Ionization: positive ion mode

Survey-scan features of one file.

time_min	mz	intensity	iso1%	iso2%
14.59	790.559	4.1e1	-	-
14.59	436.377	3.9e1	-	-
14.60	780.219	8.5e1	-	-
14.60	702.505	7.6e1	-	-
14.60	468.438	7.1e1	-	-
14.60	668.323	6.9e1	-	-
14.60	496.462	4.7e1	-	-
14.60	536.496	4.7e1	-	-
14.60	725.357	4.5e1	-	-
14.60	636.274	1.2e2	-	-
14.60	528.401	8.5e1	-	-
14.60	556.429	5.7e1	50	-
14.60	367.613	4.9e1	63	-
14.60	590.536	4.5e1	-	-
14.60	538.509	4.3e1	-	-
14.60	507.457	4.0e1	-	-
14.61	476.406	6.4e1	-	-
14.61	707.304	4.6e1	-	-
14.62	388.128	7.8e1	-	-
14.62	722.347	5.5e1	-	-
14.62	453.407	5.3e1	-	-
14.62	562.508	4.7e1	-	-
14.63	584.465	5.4e1	-	-
14.63	394.338	4.2e1	-	-
14.63	389.126	4.1e1	-	-
14.64	696.313	6.6e1	-	-
14.64	532.457	4.8e1	-	-
14.64	401.281	4.1e1	-	-
14.64	560.491	4.0e1	-	-
14.65	614.467	1.1e2	-	-
14.65	424.356	6.2e1	-	-
14.65	450.389	5.8e1	-	-
14.65	656.297	5.5e1	-	-
14.65	422.360	4.1e1	-	-
14.65	380.323	3.9e1	-	-
14.65	504.436	6.2e1	-	-
14.65	566.536	5.0e1	-	-
14.66	738.365	7.3e1	46	-
14.66	640.278	5.5e1	-	-
14.66	594.564	4.3e1	-	-
14.67	243.880	6.2e1	-	-
14.67	512.400	5.8e1	-	-
14.67	502.427	4.7e1	-	-
14.67	524.492	4.5e1	-	-
14.67	426.390	4.4e1	-	-
14.67	408.638	4.4e1	-	-
14.67	144.980	4.0e1	-	-
14.68	366.314	5.3e1	-	-
14.68	548.492	4.7e1	-	-
14.68	149.024	3.9e1	-	-
14.69	696.322	6.6e1	-	-
14.69	584.451	4.8e1	-	-
14.69	656.313	4.6e1	-	-
14.70	658.487	7.4e1	57	-
14.70	738.351	7.4e1	-	-
14.70	518.453	6.8e1	-	-
14.70	470.446	4.4e1	-	-
14.70	703.514	3.9e1	-	-
14.71	452.400	1.1e2	-	-
14.71	520.470	6.6e1	-	-
14.71	284.907	5.4e1	-	-
14.71	721.343	1.1e2	-	-
14.71	410.336	7.7e1	-	-
14.71	562.501	5.6e1	-	-
14.71	659.257	4.9e1	-	-
14.71	782.217	4.7e1	-	-
14.71	530.449	4.5e1	-	-
14.71	552.518	4.2e1	-	-
14.72	572.438	7.1e1	-	-
14.72	367.615	6.4e1	-	-
14.72	628.489	5.0e1	-	-
14.73	143.958	7.9e1	-	-
14.73	578.538	5.6e1	-	-
14.73	396.329	5.4e1	-	-
14.73	335.272	4.8e1	-	-
14.74	284.912	5.0e1	-	-
14.74	594.576	4.3e1	-	-
14.74	544.464	4.3e1	-	-
14.74	456.430	4.2e1	-	-
14.75	574.510	6.0e1	-	-
14.75	465.390	5.9e1	-	-
14.75	530.438	4.4e1	-	-
14.76	526.422	1.1e2	-	-
14.76	410.342	8.3e1	35	-
14.76	556.433	6.3e1	-	-
14.76	442.424	5.1e1	-	-
14.76	485.367	4.1e1	-	-
14.76	593.552	3.9e1	-	-
14.76	514.416	3.9e1	-	-
14.76	352.169	7.6e1	-	-
14.76	522.478	6.4e1	-	-
14.76	552.532	5.8e1	-	-
14.76	563.518	4.4e1	-	-
14.76	421.339	4.2e1	-	-
14.76	144.982	3.9e1	-	-
14.77	544.458	5.1e1	-	-
14.77	529.417	4.4e1	-	-
14.77	541.421	4.3e1	-	-
14.77	554.538	4.1e1	-	-
14.77	443.322	3.9e1	-	-
14.78	422.352	4.3e1	-	-
14.79	243.879	8.2e1	-	-
14.79	498.381	6.1e1	-	-
14.79	467.425	5.7e1	-	-
14.79	516.440	5.3e1	-	-
14.79	408.347	5.1e1	-	-
14.79	580.558	4.7e1	-	-
14.79	465.403	4.7e1	-	-
14.80	546.483	4.8e1	-	-
14.80	622.601	4.4e1	-	-
14.80	455.424	4.1e1	-	-
14.81	481.438	5.7e1	-	-
14.81	562.515	5.4e1	-	-
14.81	608.579	5.1e1	-	-
14.81	568.562	5.0e1	-	-
14.81	507.455	4.9e1	-	-
14.82	186.978	8.3e1	-	-
14.82	576.526	5.6e1	-	-
14.82	519.445	5.4e1	-	-
14.82	335.274	4.7e1	-	-
14.82	614.469	1.2e2	-	-
14.82	520.466	8.2e1	-	-
14.82	410.348	7.3e1	-	-
14.82	548.501	5.1e1	-	-
14.82	505.439	4.7e1	-	-
14.82	616.446	4.5e1	-	-
14.82	498.491	3.9e1	-	-
14.83	479.424	6.0e1	-	-
14.83	414.396	4.1e1	-	-
14.84	516.434	5.9e1	-	-
14.84	521.472	4.6e1	-	-
14.84	484.471	4.2e1	-	-
14.84	428.411	4.1e1	-	-
14.85	529.408	5.6e1	-	-
14.85	426.395	4.8e1	-	-
14.85	634.587	3.9e1	-	-
14.86	496.456	1.1e2	-	-
14.86	488.402	5.2e1	-	-
14.86	441.408	4.2e1	-	-
14.86	616.556	4.1e1	-	-
14.86	381.196	3.9e1	-	-
14.86	577.525	3.9e1	-	-
14.87	506.453	1.1e2	-	-
14.87	550.513	9.0e1	-	-
14.87	584.463	5.9e1	-	-
14.87	477.404	4.7e1	-	-
14.87	556.432	7.3e1	-	-
14.87	470.457	6.8e1	-	-
14.87	572.420	6.6e1	-	-
14.87	618.564	5.1e1	-	-
14.87	445.309	4.6e1	-	-
14.87	421.335	4.3e1	-	-
14.88	466.418	1.3e2	-	-
14.88	536.504	6.7e1	-	-
14.88	571.448	5.8e1	-	-
14.88	335.270	5.1e1	-	-
14.88	423.346	4.1e1	-	-
14.89	564.529	8.3e1	-	-
14.89	524.491	7.9e1	-	-
14.89	495.462	6.8e1	-	-
14.89	554.534	5.3e1	-	-
14.89	595.579	4.1e1	-	-
14.90	540.425	6.3e1	-	-
14.90	485.375	5.2e1	-	-
14.90	632.589	4.6e1	-	-
14.90	659.498	3.9e1	-	-
14.91	468.435	1.3e2	-	-
14.91	546.476	7.2e1	-	-
14.91	624.616	4.4e1	-	-
14.92	564.523	7.8e1	46	-
14.92	352.174	6.7e1	-	-
14.92	622.591	6.0e1	-	-
14.92	381.200	5.6e1	-	-
14.92	526.505	5.1e1	-	-
14.92	491.416	4.9e1	-	-
14.92	568.559	4.3e1	-	-
14.92	241.878	3.9e1	-	-
14.93	469.439	7.0e1	-	-
14.93	606.576	6.8e1	-	-
14.93	521.463	5.7e1	-	-
14.93	453.398	5.4e1	-	-
14.93	639.258	4.4e1	-	-
14.93	539.507	4.4e1	-	-
14.93	517.433	4.1e1	-	-
14.93	590.535	6.6e1	-	-
14.93	337.164	6.0e1	-	-
14.93	484.475	5.6e1	-	-
14.93	422.352	4.5e1	-	-
14.93	421.333	4.3e1	-	-
14.93	499.385	4.0e1	-	-
14.93	790.555	3.9e1	-	-
14.94	424.358	7.4e1	-	-
14.94	535.474	6.2e1	-	-
14.94	527.404	5.3e1	-	-
14.94	577.520	4.2e1	-	-
14.94	551.515	4.0e1	-	-
14.95	529.415	7.1e1	-	-
14.95	366.311	6.6e1	-	-
14.95	498.480	5.8e1	-	-
14.95	497.457	5.1e1	-	-
14.95	523.482	4.5e1	-	-
14.95	630.564	4.2e1	-	-
14.95	511.478	4.2e1	-	-
14.96	518.452	9.1e1	-	-
14.96	566.537	8.0e1	37	-
14.96	634.607	4.5e1	-	-
14.96	394.338	4.4e1	-	-
14.96	503.432	4.1e1	-	-
14.97	576.527	7.4e1	-	-
14.97	442.430	5.3e1	-	-
14.97	703.511	4.6e1	-	-
14.98	478.425	1.2e2	47	-
14.98	556.442	8.4e1	-	-
14.98	483.452	6.7e1	-	-
14.98	584.474	6.3e1	-	-
14.98	477.400	5.0e1	-	-
14.98	526.419	1.1e2	-	-
14.98	478.422	1.1e2	-	-
14.98	490.420	1.0e2	-	-
14.98	548.494	8.9e1	-	-
14.98	542.423	8.6e1	56	-
14.98	335.274	6.2e1	-	-
14.98	636.614	4.9e1	-	-
14.98	632.577	4.7e1	-	-
14.98	553.528	3.9e1	-	-
14.99	337.315	7.2e1	-	-
14.99	380.320	4.7e1	-	-
14.99	630.576	4.5e1	-	-
14.99	624.604	4.4e1	-	-
15.00	440.346	1.0e2	-	-
15.00	550.504	9.6e1	-	-
15.00	560.497	6.3e1	-	-
15.00	610.594	4.4e1	-	-
15.00	565.536	3.9e1	-	-
15.01	549.496	4.5e1	-	-
15.02	558.480	6.9e1	-	-
15.02	245.877	5.5e1	-	-
15.03	450.396	6.2e1	-	-
15.03	622.601	5.4e1	-	-
15.04	604.545	7.1e1	-	-
15.04	529.400	5.4e1	-	-
15.04	581.561	3.9e1	-	-
15.04	469.435	6.6e1	-	-
15.04	488.403	5.0e1	-	-
15.04	489.404	4.7e1	-	-
15.05	456.437	8.0e1	-	-
15.05	521.468	7.5e1	-	-
15.05	491.425	6.2e1	-	-
15.05	632.594	5.5e1	-	-
15.05	527.410	5.3e1	-	-
15.05	487.360	5.2e1	-	-
15.05	610.603	4.7e1	-	-
15.05	394.339	4.4e1	-	-
15.05	567.540	4.3e1	-	-
15.06	424.354	8.3e1	-	-
15.06	493.440	6.9e1	-	-
15.06	630.566	5.6e1	-	-
15.06	557.455	5.2e1	-	-
15.06	531.450	5.1e1	-	-
15.06	439.390	4.4e1	-	-
15.06	426.389	4.4e1	-	-
15.07	495.453	9.4e1	-	-
15.07	538.515	8.8e1	-	-
15.07	593.561	4.9e1	-	-
15.07	605.545	4.4e1	-	-
15.07	553.519	4.1e1	-	-
15.08	283.280	1.0e2	19	-
15.08	291.259	8.9e1	-	-
15.08	566.544	8.5e1	-	-
15.08	498.488	7.2e1	35	-
15.08	309.292	7.1e1	-	-
15.08	539.522	5.1e1	-	-
15.08	421.332	4.2e1	-	-
15.08	650.627	4.0e1	-	-
15.09	462.388	5.7e1	-	-
15.09	551.506	5.3e1	-	-
15.09	511.489	5.1e1	-	-
15.09	592.557	9.4e1	-	-
15.09	576.522	8.9e1	-	-
15.09	476.408	7.3e1	-	-
15.09	497.469	6.4e1	-	-
15.09	636.605	5.3e1	-	-
15.09	503.419	4.8e1	-	-
15.09	644.593	4.1e1	-	-
15.10	614.472	1.2e2	-	-
15.10	538.509	9.8e1	-	-
15.10	547.481	6.6e1	-	-
15.10	553.527	5.4e1	-	-
15.10	500.402	4.9e1	-	-
15.10	442.424	4.7e1	-	-
15.11	498.387	9.3e1	-	-
15.11	481.438	8.9e1	-	-
15.11	366.314	6.1e1	-	-
15.11	494.804	4.5e1	-	-
15.12	564.524	1.1e2	-	-
15.12	483.463	6.6e1	-	-
15.12	422.359	5.8e1	-	-
15.12	270.272	5.3e1	-	-
15.12	256.910	4.9e1	-	-
15.12	716.522	4.8e1	-	-
15.13	576.530	8.4e1	-	-
15.13	540.525	6.9e1	-	-
15.13	514.422	5.3e1	-	-
15.13	381.197	4.7e1	-	-
15.13	453.775	4.1e1	-	-
15.14	562.509	1.2e2	-	-
15.14	497.459	7.4e1	-	-
15.14	591.537	4.9e1	-	-
15.15	507.454	9.8e1	-	-
15.15	291.257	9.8e1	-	-
15.15	702.507	8.0e1	44	-
15.15	502.415	7.4e1	-	-
15.15	408.353	5.8e1	-	-
15.15	518.454	1.4e2	-	-
15.15	578.540	1.1e2	-	-
15.15	493.436	7.7e1	-	-
15.15	467.422	6.7e1	-	-
15.15	616.553	6.3e1	50	-
15.15	554.439	6.3e1	-	-
15.15	366.307	5.9e1	-	-
15.15	790.559	4.5e1	-	-
15.15	624.625	4.3e1	-	-
15.15	587.490	4.2e1	-	-
15.16	658.491	1.1e2	-	-
15.16	582.569	7.0e1	-	-
15.17	530.452	9.8e1	-	-
15.17	600.532	4.9e1	-	-
15.18	556.439	9.7e1	-	-
15.18	445.309	7.5e1	-	-
15.18	565.520	5.8e1	-	-
15.18	559.483	5.5e1	-	-
15.18	579.541	5.4e1	-	-
15.19	464.410	9.3e1	-	-
15.19	438.375	9.3e1	-	-
15.19	596.587	6.6e1	-	-
15.19	488.400	6.5e1	-	-
15.19	462.391	6.1e1	-	-
15.19	672.506	5.6e1	-	-
15.19	804.573	4.7e1	-	-
15.19	624.615	4.4e1	-	-
15.19	381.188	4.3e1	-	-
15.19	336.293	4.3e1	-	-
15.19	659.493	4.0e1	-	-
15.20	438.381	9.3e1	-	-
15.20	516.444	8.4e1	-	-
15.20	423.336	6.3e1	-	-
15.20	302.892	4.4e1	-	-
15.20	434.355	4.1e1	-	-
15.20	478.422	1.2e2	-	-
15.20	115.966	8.2e1	-	-
15.20	396.325	7.6e1	-	-
15.20	545.460	5.9e1	-	-
15.20	557.448	5.6e1	-	-
15.20	501.398	4.3e1	-	-
15.21	243.881	1.4e2	-	-
15.21	223.986	1.3e2	-	-
15.21	576.521	1.2e2	-	-
15.21	592.554	9.9e1	-	-
15.21	507.458	9.8e1	-	-
15.21	547.482	9.0e1	-	-
15.21	483.457	8.9e1	-	-
15.21	535.478	8.6e1	-	-
15.21	558.479	8.3e1	-	-
15.21	145.956	8.1e1	-	-
15.21	445.317	7.9e1	-	-
15.21	450.389	7.7e1	-	-
15.21	453.401	6.6e1	-	-
15.21	554.431	6.5e1	-	-
15.21	380.320	6.4e1	-	-
15.21	101.508	6.0e1	-	-
15.21	585.470	5.8e1	-	-
15.21	435.348	4.6e1	-	-
15.21	448.376	4.6e1	-	-
15.21	471.462	4.3e1	-	-
15.21	631.563	4.2e1	-	-
15.21	568.459	3.9e1	-	-
15.21	111.325	3.9e1	-	-
15.22	452.401	9.9e1	-	-
15.22	511.481	8.3e1	-	-
15.22	608.589	7.7e1	-	-
15.22	111.278	6.4e1	-	-
15.22	463.384	5.8e1	-	-
15.22	475.376	4.8e1	-	-
15.22	513.403	4.0e1	-	-
15.23	542.430	1.2e2	-	-
15.23	424.351	9.4e1	-	-
15.23	537.494	9.1e1	-	-
15.23	533.465	7.8e1	-	-
15.23	568.555	7.1e1	-	-
15.23	165.990	5.9e1	-	-
15.23	595.569	5.7e1	-	-
15.23	460.370	4.0e1	-	-
15.24	186.979	1.4e2	-	-
15.24	112.518	1.2e2	-	-
15.24	658.493	1.1e2	-	-
15.24	498.488	1.1e2	-	-
15.24	670.265	7.2e1	-	-
15.24	485.372	6.4e1	-	-
15.24	383.207	6.3e1	-	-
15.24	442.425	5.7e1	-	-
